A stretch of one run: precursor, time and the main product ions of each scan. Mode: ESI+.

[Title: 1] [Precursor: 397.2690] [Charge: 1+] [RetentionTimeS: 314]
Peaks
	279.2420  22
	297.2525  30
	316.0556  1
	317.0642  19
	337.1414  1
	359.2335  2
	365.1310  1
	379.1862  2
	379.2583  9
	397.2684  100

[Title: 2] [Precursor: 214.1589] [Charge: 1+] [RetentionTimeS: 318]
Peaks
	213.0698  1
	214.1584  100

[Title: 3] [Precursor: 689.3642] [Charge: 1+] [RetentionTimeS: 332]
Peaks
	176.1065  38
	203.1069  4
	206.1154  6
	234.1111  6
	285.1187  5
	315.1182  4
	327.7434  4
	435.0563  4
	601.3448  38
	689.3637  100

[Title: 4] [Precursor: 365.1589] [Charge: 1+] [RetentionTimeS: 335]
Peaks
	259.1313  10
	287.1258  11
	301.1416  12
	305.1377  12
	319.1533  15
	329.1372  8
	333.1331  8
	347.1468  16
	347.1833  9
	365.1553  100

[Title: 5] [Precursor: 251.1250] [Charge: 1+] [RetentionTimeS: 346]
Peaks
	191.1065  3
	195.1157  2
	205.1219  2
	209.0961  2
	209.1323  2
	223.1113  7
	223.1485  3
	233.1122  2
	236.1187  2
	251.1224  100

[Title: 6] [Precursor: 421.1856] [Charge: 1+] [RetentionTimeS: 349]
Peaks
	325.1435  7
	343.1536  9
	346.8526  10
	357.1678  10
	361.1648  8
	375.1805  9
	385.1624  9
	388.8642  13
	403.1734  12
	421.1886  100

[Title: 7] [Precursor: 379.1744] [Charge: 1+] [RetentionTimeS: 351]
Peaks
	255.1366  9
	273.1483  10
	301.1414  17
	315.1573  14
	319.1527  12
	333.1682  15
	343.1519  11
	347.1103  10
	361.1628  16
	379.1690  100

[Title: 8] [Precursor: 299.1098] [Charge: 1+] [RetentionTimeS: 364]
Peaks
	211.0572  6
	225.0735  3
	239.1072  4
	239.1428  4
	253.1216  4
	253.1581  3
	271.0762  5
	271.1300  3
	281.1539  4
	299.1065  100

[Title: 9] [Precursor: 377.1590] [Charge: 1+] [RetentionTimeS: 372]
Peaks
	271.1309  6
	299.1271  7
	299.1628  6
	317.1383  9
	331.1538  7
	341.1728  7
	345.1331  6
	359.1487  9
	359.1821  10
	377.1554  100

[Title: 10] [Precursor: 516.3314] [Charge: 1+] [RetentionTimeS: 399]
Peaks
	161.0957  2
	195.1012  1
	199.1100  1
	266.1742  20
	284.0626  1
	375.1874  1
	416.2771  4
	484.1987  2
	498.3189  43
	516.3248  100

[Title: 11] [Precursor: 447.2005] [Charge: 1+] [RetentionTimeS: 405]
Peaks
	341.1716  5
	351.1548  5
	359.1519  6
	369.1691  7
	383.1863  6
	387.1388  6
	403.1652  8
	415.1743  7
	429.1855  12
	447.2068  100

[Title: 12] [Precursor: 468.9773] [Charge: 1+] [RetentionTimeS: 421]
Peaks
	169.0126  6
	174.0669  12
	175.0746  5
	186.0153  2
	193.1580  1
	300.9713  1
	324.0615  1
	326.9503  1
	342.0725  1
	468.9761  100

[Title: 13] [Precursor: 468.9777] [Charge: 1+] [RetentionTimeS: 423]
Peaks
	169.0127  6
	174.0671  11
	175.0749  5
	186.0157  2
	219.1374  1
	300.9711  1
	324.0620  1
	326.9500  1
	342.0721  1
	468.9766  100

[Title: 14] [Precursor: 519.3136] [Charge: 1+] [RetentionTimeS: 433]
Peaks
	100.0747  2
	109.0638  1
	151.0744  1
	156.1008  1
	444.3471  2
	445.3484  3
	447.2914  26
	500.3682  2
	501.3781  4
	519.3063  100

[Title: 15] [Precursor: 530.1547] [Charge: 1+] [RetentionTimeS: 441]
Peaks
	214.1583  100
	215.1616  13
	341.0020  70
	342.0055  8
	530.1524  36

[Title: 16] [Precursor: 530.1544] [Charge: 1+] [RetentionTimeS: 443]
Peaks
	140.1428  1
	214.1582  100
	215.1609  1
	341.0020  70
	381.0330  1
	530.1524  43

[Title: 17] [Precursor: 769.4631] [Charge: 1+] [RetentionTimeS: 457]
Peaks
	104.1061  2
	521.1974  1
	673.4082  2
	691.4285  12
	692.4284  5
	709.4379  46
	710.4417  21
	751.4339  5
	752.4365  2
	769.4597  100

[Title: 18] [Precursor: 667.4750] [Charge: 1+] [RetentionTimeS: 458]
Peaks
	209.0778  2
	463.3730  4
	464.3766  4
	553.3990  1
	554.4047  1
	631.4498  1
	649.4620  6
	650.4658  4
	651.4591  1
	667.4720  100

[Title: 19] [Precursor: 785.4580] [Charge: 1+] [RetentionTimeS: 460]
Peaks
	152.0168  2
	689.4047  3
	690.4021  5
	707.4216  10
	708.4178  11
	725.4344  28
	726.4368  25
	767.4371  8
	768.4407  8
	785.4540  100

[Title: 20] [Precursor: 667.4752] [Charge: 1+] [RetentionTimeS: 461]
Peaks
	163.0741  5
	179.1043  5
	191.0696  5
	214.0650  5
	292.2763  5
	375.6873  5
	463.3748  6
	492.7726  5
	584.1579  5
	667.4742  100

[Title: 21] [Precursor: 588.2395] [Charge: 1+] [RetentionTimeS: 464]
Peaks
	144.1015  2
	236.1486  3
	442.3150  12
	443.3181  2
	460.3256  100
	461.3289  16
	588.2339  4

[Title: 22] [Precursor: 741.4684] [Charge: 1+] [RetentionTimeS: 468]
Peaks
	234.1474  2
	567.3633  1
	613.4841  1
	663.4306  3
	664.4324  1
	681.4439  18
	682.4476  7
	723.4412  2
	724.4353  1
	741.4655  100

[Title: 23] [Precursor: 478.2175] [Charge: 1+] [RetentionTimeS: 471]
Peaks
	112.1115  100
	238.2158  9
	332.2935  4
	350.3040  49
	478.2151  14

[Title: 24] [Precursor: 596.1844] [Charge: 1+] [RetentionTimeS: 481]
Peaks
	62.0599  10
	155.0100  11
	184.0726  13
	217.1945  15
	235.2040  20
	271.2256  11
	278.2472  7
	309.2409  100
	327.2514  32
	374.1444  8

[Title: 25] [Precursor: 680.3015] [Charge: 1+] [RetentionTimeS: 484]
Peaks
	156.1013  26
	282.2053  63
	310.2014  22
	322.2361  27
	438.1117  50
	460.3407  19
	516.3664  54
	534.3765  100
	552.3873  71
	680.2961  26

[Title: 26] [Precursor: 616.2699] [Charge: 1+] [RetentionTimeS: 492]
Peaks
	144.1010  2
	236.1483  12
	470.3456  26
	488.3561  100
	616.2647  4

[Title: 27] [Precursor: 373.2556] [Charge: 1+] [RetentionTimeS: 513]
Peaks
	253.1222  1
	295.1681  2
	313.1440  2
	313.1798  3
	327.1954  2
	341.1361  2
	341.1740  3
	355.1891  3
	355.2260  2
	373.2549  100

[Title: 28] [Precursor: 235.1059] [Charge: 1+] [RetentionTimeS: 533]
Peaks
	111.0532  21
	151.0386  53
	152.0419  3
	235.1056  100

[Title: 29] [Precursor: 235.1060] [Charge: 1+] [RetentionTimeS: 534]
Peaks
	111.0533  17
	151.0387  46
	152.0420  2
	235.1057  100

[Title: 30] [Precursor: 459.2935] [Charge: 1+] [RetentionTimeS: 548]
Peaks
	89.0589  95
	95.0849  97
	109.1007  92
	121.1010  75
	133.0851  100
	133.1008  70
	135.0797  88
	149.0957  77
	331.1878  94
	441.2570  87

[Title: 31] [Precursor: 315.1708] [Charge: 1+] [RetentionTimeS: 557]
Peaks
	114.9609  4
	115.9671  2
	153.1019  4
	154.1081  49
	155.1118  4
	170.0852  90
	171.0887  7
	181.0862  3
	186.1644  4
	315.1703  100

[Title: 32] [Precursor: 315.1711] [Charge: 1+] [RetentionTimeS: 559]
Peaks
	114.9606  3
	115.9671  1
	153.1015  3
	154.1078  32
	170.0849  63
	181.0859  2
	186.1642  3
	251.0567  1
	283.1124  3
	315.1693  100

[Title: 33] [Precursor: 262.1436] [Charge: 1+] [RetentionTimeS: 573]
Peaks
	241.0625  1
	242.0715  3
	244.1334  1
	247.1103  2
	262.1435  100

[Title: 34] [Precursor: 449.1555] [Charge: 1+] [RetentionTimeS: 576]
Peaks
	95.0854  4
	155.0093  6
	313.2735  6
	383.0961  4
	403.1217  16
	408.1256  15
	421.1325  80
	426.1379  100
	444.1488  76
	449.1582  12

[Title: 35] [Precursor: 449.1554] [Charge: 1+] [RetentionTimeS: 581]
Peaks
	136.9982  6
	155.0103  7
	313.2630  5
	383.0965  12
	403.1206  24
	408.1289  8
	421.1327  100
	426.1382  55
	431.9925  5
	444.1485  48

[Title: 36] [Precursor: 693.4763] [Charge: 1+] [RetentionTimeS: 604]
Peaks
	147.1176  2
	149.0958  2
	184.0724  11
	189.1270  2
	349.9200  2
	467.2961  8
	472.5446  2
	530.6824  2
	533.2448  2
	693.4741  100

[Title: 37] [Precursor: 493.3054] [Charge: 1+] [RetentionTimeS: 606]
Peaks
	95.0853  5
	133.1017  4
	169.1007  4
	254.1155  6
	255.1185  5
	457.2543  12
	457.3254  100
	457.3674  7
	480.0002  5
	493.2980  67

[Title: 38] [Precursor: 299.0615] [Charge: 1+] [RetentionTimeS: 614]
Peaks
	83.0850  54
	161.0953  57
	187.1478  53
	197.1322  56
	225.1270  66
	225.1633  66
	275.0853  53
	281.1530  86
	281.1885  100
	287.9988  62

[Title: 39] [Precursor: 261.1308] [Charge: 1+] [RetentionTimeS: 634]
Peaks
	243.2108  1
	261.1298  100

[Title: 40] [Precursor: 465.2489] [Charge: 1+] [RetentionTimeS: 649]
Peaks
	89.0593  78
	95.0849  83
	97.1006  70
	109.1006  91
	123.1157  100
	133.0854  94
	227.1419  71
	227.1997  78
	447.2339  80
	455.9926  75

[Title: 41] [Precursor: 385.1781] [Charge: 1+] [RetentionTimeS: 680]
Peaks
	383.9992  1
	384.1326  2
	384.3276  1
	385.1364  50
	385.1804  100
	385.2907  30

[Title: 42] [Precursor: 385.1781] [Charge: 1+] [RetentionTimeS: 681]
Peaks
	383.9980  1
	384.1336  1
	384.3239  1
	385.1424  10
	385.1779  100
	385.2905  24

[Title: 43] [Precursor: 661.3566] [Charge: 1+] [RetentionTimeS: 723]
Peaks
	163.1207  1
	168.9019  1
	196.0267  1
	355.2777  2
	405.2198  2
	476.2557  1
	477.2143  1
	489.3463  3
	541.3964  3
	661.3542  100

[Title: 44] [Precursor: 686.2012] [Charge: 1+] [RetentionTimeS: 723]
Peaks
	91.0569  43
	167.0548  35
	225.0420  32
	239.0942  50
	299.0610  24
	355.0683  21
	357.0667  35
	359.0272  90
	360.0273  57
	361.0251  100

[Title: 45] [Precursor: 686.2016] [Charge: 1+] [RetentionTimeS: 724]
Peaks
	91.0569  41
	167.0549  35
	225.0420  29
	239.0942  49
	299.0605  19
	355.0688  26
	357.0670  33
	359.0271  86
	360.0280  51
	361.0251  100

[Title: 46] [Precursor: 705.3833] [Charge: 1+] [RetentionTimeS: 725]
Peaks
	240.1687  4
	306.8804  4
	327.0775  20
	399.3059  8
	405.9377  4
	435.2465  4
	453.2161  31
	479.3284  5
	579.3558  14
	705.3816  100

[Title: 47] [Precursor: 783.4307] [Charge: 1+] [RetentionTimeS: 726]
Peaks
	230.9941  2
	270.9848  10
	273.1789  9
	288.9946  2
	329.0262  5
	453.2803  1
	555.2184  100
	556.2217  10
	783.4261  50

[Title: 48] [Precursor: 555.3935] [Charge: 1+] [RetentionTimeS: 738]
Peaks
	263.1993  7
	264.2005  5
	270.9847  40
	273.1809  9
	286.9796  6
	288.9963  14
	313.1795  39
	314.1828  55
	315.1765  100
	329.0269  85

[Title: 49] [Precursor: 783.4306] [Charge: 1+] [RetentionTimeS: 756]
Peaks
	59.0084  2
	169.8698  2
	227.1989  4
	270.9847  11
	273.1792  6
	288.9943  3
	329.0258  3
	527.3231  2
	555.2189  100
	783.4276  53

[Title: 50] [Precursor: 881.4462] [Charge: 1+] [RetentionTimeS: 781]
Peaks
	270.9850  27
	288.9945  7
	321.1781  13
	323.1940  18
	329.0259  16
	603.2181  100
	604.2172  11
	605.2339  80
	606.2313  6
	881.4418  80

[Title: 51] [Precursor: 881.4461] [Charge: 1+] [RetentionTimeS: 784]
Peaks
	270.9847  26
	288.9969  6
	321.1784  15
	323.1945  17
	329.0266  16
	603.2183  100
	604.2220  8
	605.2341  72
	606.2303  6
	881.4420  57

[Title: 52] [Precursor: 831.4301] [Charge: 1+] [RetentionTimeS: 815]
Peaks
	270.9841  15
	273.1781  8
	288.9952  3
	321.1781  10
	329.0284  7
	555.2186  100
	556.2127  2
	603.2186  52
	732.1992  3
	831.4262  69

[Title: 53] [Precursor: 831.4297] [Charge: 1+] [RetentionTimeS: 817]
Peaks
	270.9850  20
	273.1789  10
	288.9952  4
	321.1785  12
	329.0265  12
	555.2182  100
	556.2221  19
	603.2181  60
	604.2221  15
	831.4254  60

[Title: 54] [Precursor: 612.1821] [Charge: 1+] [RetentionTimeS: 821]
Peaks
	91.0568  42
	167.0547  27
	239.0940  52
	241.0909  26
	285.0081  21
	299.0606  37
	301.0582  32
	355.0685  59
	356.0691  36
	357.0665  100

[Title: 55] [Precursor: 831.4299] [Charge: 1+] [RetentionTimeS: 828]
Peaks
	270.9849  21
	273.1791  7
	288.9962  3
	321.1783  11
	329.0259  11
	555.2185  100
	556.2225  5
	603.2189  67
	604.2195  4
	831.4269  81

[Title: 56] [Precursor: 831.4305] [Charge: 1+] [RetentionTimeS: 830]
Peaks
	227.0549  2
	270.9847  24
	273.1796  11
	288.9968  2
	321.1791  14
	329.0272  12
	555.2188  100
	556.2177  4
	603.2184  70
	831.4261  76

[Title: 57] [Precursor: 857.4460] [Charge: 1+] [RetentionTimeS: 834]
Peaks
	270.9853  14
	273.1795  6
	288.9966  4
	329.0269  7
	347.1949  13
	449.1986  2
	555.2185  100
	581.2267  5
	629.2352  26
	857.4435  47

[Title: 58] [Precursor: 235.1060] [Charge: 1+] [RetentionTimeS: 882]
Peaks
	111.0531  18
	151.0384  48
	175.0755  3
	175.1115  4
	179.1059  8
	188.9600  3
	189.0909  4
	217.0856  3
	217.1207  5
	235.1059  100

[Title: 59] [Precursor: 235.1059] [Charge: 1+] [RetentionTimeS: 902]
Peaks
	111.0530  18
	147.0806  2
	151.0383  47
	175.0744  3
	175.1110  4
	179.1060  7
	189.0905  3
	189.1270  3
	217.1213  4
	235.1064  100

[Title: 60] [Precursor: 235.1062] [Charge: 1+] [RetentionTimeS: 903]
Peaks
	111.0531  17
	151.0384  47
	175.0743  3
	175.1114  4
	179.1060  7
	189.1275  4
	207.0994  3
	217.0839  3
	217.1206  4
	235.1048  100

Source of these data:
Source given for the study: environmental samples
Instrument: LTQ Orbitrap Elite
Sample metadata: latitude and longitude as deposited: 32.63 N, 117.14 W; setting: surf zone; material: seawater or river water; method: LC-MS/MS positive mode, LTQ Orbitrap Elite; extract: PPL solid-phase extraction
Data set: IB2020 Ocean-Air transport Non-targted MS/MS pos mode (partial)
